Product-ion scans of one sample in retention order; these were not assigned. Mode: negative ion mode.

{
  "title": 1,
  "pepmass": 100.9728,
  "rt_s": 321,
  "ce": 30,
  "mz": [56.9844],
  "I": [999]
}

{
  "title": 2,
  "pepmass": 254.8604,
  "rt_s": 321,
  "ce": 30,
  "mz": [59.0139, 100.9732, 116.9461, 154.9066, 156.9404, 198.8972],
  "I": [999, 83, 21, 126, 24, 179]
}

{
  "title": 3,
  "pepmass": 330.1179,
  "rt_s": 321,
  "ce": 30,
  "mz": [59.0142, 84.0450, 141.0997, 141.1111, 183.1139, 183.1239, 183.1354],
  "I": [473, 75, 584, 390, 444, 999, 333]
}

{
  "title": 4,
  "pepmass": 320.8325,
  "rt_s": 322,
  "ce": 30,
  "mz": [182.9174],
  "I": [999]
}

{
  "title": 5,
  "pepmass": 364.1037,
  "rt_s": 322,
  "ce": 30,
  "mz": [59.0154, 151.9252, 162.0166],
  "I": [208, 999, 688]
}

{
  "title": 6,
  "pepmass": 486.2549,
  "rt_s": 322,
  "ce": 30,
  "mz": [281.1099, 439.2755, 451.2177, 468.2334],
  "I": [968, 242, 736, 999]
}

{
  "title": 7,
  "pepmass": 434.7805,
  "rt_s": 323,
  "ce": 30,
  "mz": [59.0149, 141.0153, 156.9895, 178.9674, 182.9167, 198.8955, 236.8596, 238.1205, 238.8600, 238.8849, 270.8507, 272.8459, 274.8794, 292.8294, 310.7895, 310.8130, 334.8336, 334.8493, 336.8103],
  "I": [61, 11, 13, 18, 36, 81, 999, 21, 230, 144, 22, 73, 11, 157, 12, 18, 62, 18, 229]
}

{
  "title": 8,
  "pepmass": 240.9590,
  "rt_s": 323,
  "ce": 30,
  "mz": [59.0125, 59.0194, 98.9925, 99.0041, 142.9825],
  "I": [999, 294, 457, 571, 686]
}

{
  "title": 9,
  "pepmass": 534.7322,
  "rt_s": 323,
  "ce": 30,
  "mz": [236.8571, 236.8733, 240.9532, 336.8058, 336.8483, 338.8210, 374.7758, 392.7900, 410.7440],
  "I": [159, 35, 178, 84, 21, 32, 999, 159, 23]
}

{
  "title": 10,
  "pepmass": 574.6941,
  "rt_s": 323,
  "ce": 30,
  "mz": [280.8950, 374.7740, 376.7672, 378.8225, 432.7389, 474.7288, 476.7122, 512.6571, 512.6993],
  "I": [450, 910, 999, 261, 978, 780, 293, 203, 253]
}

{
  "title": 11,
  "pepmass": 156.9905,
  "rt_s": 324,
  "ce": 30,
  "mz": [59.0152],
  "I": [999]
}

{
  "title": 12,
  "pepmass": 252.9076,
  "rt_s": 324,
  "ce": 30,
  "mz": [59.0140],
  "I": [999]
}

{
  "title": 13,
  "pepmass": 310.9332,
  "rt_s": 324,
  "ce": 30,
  "mz": [59.0143],
  "I": [999]
}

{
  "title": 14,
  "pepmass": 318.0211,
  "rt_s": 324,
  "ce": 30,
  "mz": [57.9748, 145.0943, 153.0652, 174.9817],
  "I": [999, 527, 879, 289]
}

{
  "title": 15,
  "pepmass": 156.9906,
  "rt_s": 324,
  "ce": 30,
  "mz": [59.0144],
  "I": [999]
}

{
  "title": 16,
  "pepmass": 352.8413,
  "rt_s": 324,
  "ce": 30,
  "mz": [59.0145, 156.9402, 156.9885, 198.9011],
  "I": [999, 14, 85, 96]
}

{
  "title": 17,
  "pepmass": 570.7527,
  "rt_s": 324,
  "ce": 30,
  "mz": [236.8612, 374.7745],
  "I": [57, 999]
}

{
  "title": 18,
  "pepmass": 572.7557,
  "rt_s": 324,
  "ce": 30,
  "mz": [278.9295, 374.7739, 376.7826, 430.7403, 474.7132],
  "I": [41, 999, 429, 306, 161]
}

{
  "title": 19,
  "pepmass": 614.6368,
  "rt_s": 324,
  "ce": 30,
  "mz": [318.8576, 320.8252, 392.7964, 418.8045, 512.6938, 514.6779, 514.7009],
  "I": [79, 394, 262, 180, 449, 999, 599]
}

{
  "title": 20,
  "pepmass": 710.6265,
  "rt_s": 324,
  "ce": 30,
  "mz": [512.6640, 512.6796, 512.7123, 514.6859, 568.6652, 586.6165],
  "I": [182, 999, 272, 455, 383, 583]
}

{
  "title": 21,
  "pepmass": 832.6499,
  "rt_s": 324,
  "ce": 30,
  "mz": [610.6462, 610.6767, 646.6514, 708.6138, 708.6428, 726.6647],
  "I": [624, 999, 386, 807, 471, 409]
}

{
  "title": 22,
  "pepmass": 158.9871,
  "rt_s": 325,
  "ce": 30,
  "mz": [59.0149, 60.9946, 61.0205],
  "I": [999, 152, 21]
}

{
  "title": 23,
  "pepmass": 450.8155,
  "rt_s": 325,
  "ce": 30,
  "mz": [59.0155, 156.9915],
  "I": [651, 999]
}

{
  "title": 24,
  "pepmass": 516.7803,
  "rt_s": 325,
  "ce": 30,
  "mz": [220.8881, 238.8599, 320.8237, 320.8399, 376.7847, 378.7813, 512.7107],
  "I": [355, 246, 999, 642, 464, 155, 361]
}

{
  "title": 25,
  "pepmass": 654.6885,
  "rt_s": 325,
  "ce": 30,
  "mz": [116.9656, 156.9867, 236.8655, 296.8955, 296.9133, 334.8318, 350.8600, 352.8555, 352.8677, 392.8784, 414.7536, 414.7793, 432.8099, 432.8441, 434.7995, 448.8409, 450.8171, 450.8454, 458.7339, 516.6902, 596.6364],
  "I": [17, 39, 24, 120, 53, 711, 145, 29, 116, 61, 63, 63, 999, 97, 32, 295, 66, 444, 265, 317, 151]
}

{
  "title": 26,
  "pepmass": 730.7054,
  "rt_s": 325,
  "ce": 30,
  "mz": [60.9928, 116.9573, 338.9343, 374.7636, 374.7989, 434.8117, 472.7504, 490.7722, 532.7980, 570.7294, 606.7357],
  "I": [63, 117, 199, 314, 157, 254, 999, 389, 250, 646, 133]
}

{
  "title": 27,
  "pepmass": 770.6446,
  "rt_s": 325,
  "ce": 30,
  "mz": [512.6863, 530.7027, 610.6595, 610.6885, 646.6397],
  "I": [999, 581, 490, 356, 46]
}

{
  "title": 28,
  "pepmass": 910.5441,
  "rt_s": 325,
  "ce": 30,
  "mz": [650.5978, 706.5543, 706.5807, 804.5421, 804.5700, 910.5464],
  "I": [225, 175, 351, 999, 125, 399]
}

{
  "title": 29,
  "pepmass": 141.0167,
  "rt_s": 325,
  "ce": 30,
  "mz": [57.9764, 59.0148],
  "I": [57, 999]
}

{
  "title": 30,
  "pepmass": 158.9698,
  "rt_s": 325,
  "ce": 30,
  "mz": [59.0143, 60.9938],
  "I": [999, 174]
}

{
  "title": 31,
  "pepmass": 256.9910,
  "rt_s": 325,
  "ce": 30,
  "mz": [59.0143, 60.9938, 114.9781, 158.9614],
  "I": [999, 95, 58, 14]
}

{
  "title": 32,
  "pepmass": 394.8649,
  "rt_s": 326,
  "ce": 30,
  "mz": [59.0141, 100.9711, 114.9792, 156.9877, 198.9001, 198.9552, 252.8410, 270.8478],
  "I": [999, 117, 57, 291, 89, 238, 277, 380]
}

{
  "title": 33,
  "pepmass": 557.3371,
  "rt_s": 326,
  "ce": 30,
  "mz": [59.0142, 156.9938, 236.8618, 334.8359, 335.8534, 513.3060, 557.3328],
  "I": [10, 64, 59, 305, 47, 683, 999]
}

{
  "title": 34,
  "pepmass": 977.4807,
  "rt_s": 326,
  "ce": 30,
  "mz": [721.2267, 721.2581, 977.4833],
  "I": [77, 29, 999]
}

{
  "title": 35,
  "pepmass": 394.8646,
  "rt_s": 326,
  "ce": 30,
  "mz": [59.0145, 100.9724, 156.9908, 198.8966, 198.9508, 252.8333, 252.8498, 270.8442, 294.8951],
  "I": [999, 56, 217, 105, 66, 45, 89, 54, 48]
}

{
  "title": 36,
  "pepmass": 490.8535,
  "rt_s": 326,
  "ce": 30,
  "mz": [59.0149, 156.9898, 196.9183, 236.8669, 238.8594, 294.9032, 336.8086],
  "I": [257, 999, 20, 110, 176, 147, 196]
}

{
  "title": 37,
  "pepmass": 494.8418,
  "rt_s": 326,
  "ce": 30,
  "mz": [59.0151, 156.9870, 158.9882, 198.9470, 201.0247, 236.8609, 252.8942, 254.8551, 254.8916, 292.8172, 296.8737, 296.8810, 334.8435],
  "I": [16, 38, 12, 23, 42, 999, 26, 19, 15, 30, 12, 20, 204]
}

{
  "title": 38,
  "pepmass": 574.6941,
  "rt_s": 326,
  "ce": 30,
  "mz": [60.9926, 236.8582, 236.9241, 280.8796, 280.9032, 334.8971, 374.7790, 376.7607, 376.7770, 378.8744, 474.7321, 476.8426, 512.6767, 512.6933, 512.7122],
  "I": [50, 397, 298, 649, 973, 590, 999, 125, 125, 753, 703, 282, 876, 292, 657]
}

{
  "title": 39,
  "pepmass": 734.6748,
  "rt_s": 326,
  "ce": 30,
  "mz": [430.7480, 432.7313, 432.7422, 432.7658, 474.7535, 476.7660, 512.6771, 528.7267, 530.7094, 570.7217, 610.6694],
  "I": [35, 35, 156, 104, 109, 73, 999, 115, 767, 119, 247]
}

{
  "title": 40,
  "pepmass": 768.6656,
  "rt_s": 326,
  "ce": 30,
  "mz": [570.7043, 570.7385, 572.7181],
  "I": [300, 999, 600]
}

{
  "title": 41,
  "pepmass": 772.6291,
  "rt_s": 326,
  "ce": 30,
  "mz": [60.9915, 476.7354, 512.6796, 514.6562, 514.6992, 532.7079, 568.6350, 568.6601, 612.6552, 648.6135, 666.6227],
  "I": [34, 375, 681, 98, 390, 198, 308, 513, 958, 821, 999]
}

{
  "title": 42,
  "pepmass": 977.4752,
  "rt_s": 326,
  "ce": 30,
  "mz": [156.9913, 721.2404, 739.2607, 977.4755],
  "I": [16, 102, 34, 999]
}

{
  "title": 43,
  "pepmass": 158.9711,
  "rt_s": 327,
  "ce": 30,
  "mz": [59.0149, 60.9936, 61.0191],
  "I": [999, 171, 11]
}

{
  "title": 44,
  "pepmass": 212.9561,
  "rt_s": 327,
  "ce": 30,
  "mz": [59.0140, 78.9617],
  "I": [999, 31]
}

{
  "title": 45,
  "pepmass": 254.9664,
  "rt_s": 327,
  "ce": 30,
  "mz": [59.0143],
  "I": [999]
}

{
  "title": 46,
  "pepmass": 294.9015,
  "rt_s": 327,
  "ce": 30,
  "mz": [59.0142, 60.9935, 132.9357, 170.8880, 188.9023, 236.8518, 238.8515],
  "I": [999, 16, 50, 43, 52, 16, 31]
}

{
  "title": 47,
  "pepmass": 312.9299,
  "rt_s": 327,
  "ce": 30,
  "mz": [59.0154, 116.9524, 117.0058],
  "I": [999, 778, 628]
}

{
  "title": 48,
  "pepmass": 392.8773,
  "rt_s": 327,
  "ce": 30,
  "mz": [59.0134, 156.9890, 230.9186, 236.8629, 238.8653, 336.7965],
  "I": [999, 272, 45, 61, 61, 54]
}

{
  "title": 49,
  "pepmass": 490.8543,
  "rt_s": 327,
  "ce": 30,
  "mz": [59.0141, 116.9589, 141.0185, 156.9876, 236.8631, 238.8504, 238.8613, 294.8998, 294.9207, 366.8471],
  "I": [352, 20, 11, 999, 178, 43, 29, 247, 80, 27]
}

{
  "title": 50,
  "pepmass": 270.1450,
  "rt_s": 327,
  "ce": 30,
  "mz": [59.0142, 239.9741, 240.2383, 240.7976, 241.0775, 241.1766, 241.8265, 242.8607, 244.1189, 244.7200, 244.9154, 245.1098],
  "I": [999, 56, 28, 85, 57, 85, 28, 199, 142, 86, 29, 57]
}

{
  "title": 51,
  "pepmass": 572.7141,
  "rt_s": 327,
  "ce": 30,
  "mz": [236.8647, 374.7477, 374.7760, 376.7457, 376.7763, 376.8024, 430.7471, 448.7077, 474.7321],
  "I": [182, 57, 999, 114, 401, 229, 857, 125, 193]
}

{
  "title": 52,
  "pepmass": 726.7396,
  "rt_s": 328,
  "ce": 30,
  "mz": [158.9703, 334.8336, 432.8064, 432.8191, 504.7589, 530.7825],
  "I": [101, 732, 999, 999, 180, 738]
}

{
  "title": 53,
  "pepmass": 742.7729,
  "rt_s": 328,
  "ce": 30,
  "mz": [116.9590, 512.7495, 546.8180],
  "I": [462, 967, 999]
}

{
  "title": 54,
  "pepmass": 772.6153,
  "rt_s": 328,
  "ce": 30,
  "mz": [512.6822, 514.6862, 514.8234, 568.6576, 612.6477, 612.6685, 630.6434],
  "I": [320, 824, 366, 578, 200, 999, 304]
}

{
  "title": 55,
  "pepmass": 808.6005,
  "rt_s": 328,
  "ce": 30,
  "mz": [116.9590, 156.9966, 514.6801, 568.6517, 612.6425, 666.6514, 684.5823],
  "I": [95, 276, 999, 105, 545, 341, 115]
}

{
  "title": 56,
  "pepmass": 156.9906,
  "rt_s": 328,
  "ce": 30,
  "mz": [59.0153],
  "I": [999]
}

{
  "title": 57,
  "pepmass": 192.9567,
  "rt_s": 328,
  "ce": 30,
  "mz": [59.0134, 59.0166, 59.9684, 76.9699, 94.9814],
  "I": [38, 95, 77, 999, 496]
}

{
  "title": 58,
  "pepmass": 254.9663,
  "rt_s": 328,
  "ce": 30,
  "mz": [59.0141],
  "I": [999]
}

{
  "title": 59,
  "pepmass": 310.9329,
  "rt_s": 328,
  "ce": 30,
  "mz": [59.0138],
  "I": [999]
}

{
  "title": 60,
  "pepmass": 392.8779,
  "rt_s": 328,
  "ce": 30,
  "mz": [59.0144, 94.9819, 141.0177, 156.9915, 188.9021, 230.9085, 230.9286, 236.8619, 238.8557, 268.8811],
  "I": [999, 14, 17, 237, 29, 65, 43, 170, 220, 70]
}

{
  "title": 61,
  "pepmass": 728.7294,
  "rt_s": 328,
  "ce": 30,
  "mz": [116.9569, 334.8336, 336.8463, 390.8187, 432.8179, 434.8103, 488.7788, 530.7971, 532.7533],
  "I": [223, 167, 378, 407, 999, 191, 809, 105, 422]
}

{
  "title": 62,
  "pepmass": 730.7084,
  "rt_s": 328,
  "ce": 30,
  "mz": [156.9843, 338.9314, 374.7681, 434.8146, 472.7494, 490.7641, 490.7918, 570.7285],
  "I": [23, 133, 140, 38, 999, 180, 299, 775]
}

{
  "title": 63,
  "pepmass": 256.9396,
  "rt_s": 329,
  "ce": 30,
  "mz": [59.0148, 60.9939, 114.9809],
  "I": [999, 74, 82]
}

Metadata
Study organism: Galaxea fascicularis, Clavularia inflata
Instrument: ABI Sciex 6600 TripleTOF
Study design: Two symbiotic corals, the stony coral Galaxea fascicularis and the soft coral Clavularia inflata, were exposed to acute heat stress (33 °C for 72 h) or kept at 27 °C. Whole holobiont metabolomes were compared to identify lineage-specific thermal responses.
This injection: method: HILIC, negative mode; time: 72 h; material: whole coral holobiont; treatment: heat stress (33 °C); chromatography: HILIC; ACQUITY UPLC BEH Amide (100 x 2.1mm,1.7um)
Study: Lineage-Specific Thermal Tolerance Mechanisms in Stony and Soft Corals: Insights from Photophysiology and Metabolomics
